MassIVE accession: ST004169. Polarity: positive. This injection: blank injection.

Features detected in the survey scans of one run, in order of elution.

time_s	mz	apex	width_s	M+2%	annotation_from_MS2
59	88.1126	1.8e5	71	-
61	88.0762	7.2e5	20	-
61	122.0813	5.4e5	33	-
61	88.0510	3.1e5	30	-
65	83.0609	4.1e6	14	-
74	104.0710	4.1e5	28	-
74	125.0710	1.9e5	26	-
75	89.0350	3.7e5	51	-
77	83.0609	4.0e6	18	-
77	118.0864	3.4e6	71	-
79	88.0762	7.1e5	13	-
79	88.1126	1.9e5	16	-
85	113.1076	4.0e5	14	-
87	118.0865	3.5e6	10	-
87	89.0350	3.4e5	10	-
87	127.0615	3.2e5	26	-
89	123.0554	7.5e5	12	-	C6H7N2O+
89	88.0510	3.0e5	18	-
93	104.1073	4.3e5	71	-
95	82.0531	4.7e5	94	-
95	138.0661	2.0e5	303	-
97	81.0453	1.2e6	86	-
97	554.1754	1.1e6	10	32
97	628.1940	9.5e5	10	38
97	702.2126	8.1e5	12	46
97	445.1196	1.2e5	10	-
99	83.0609	5.9e6	22	-
99	123.0555	6.9e5	8	-
99	480.1567	6.3e5	10	24
99	223.0631	6.0e5	12	-
99	776.2313	5.6e5	16	55
99	113.1076	4.4e5	18	-
99	371.1009	4.2e5	10	17
99	89.0351	3.7e5	22	-
99	130.1591	3.6e5	33	-
99	463.1300	3.4e5	10	26
99	620.4361	2.9e5	11	-
99	576.4099	2.9e5	10	-	C30H58NO9+
99	389.1113	2.8e5	8	15
99	297.0822	2.7e5	12	-
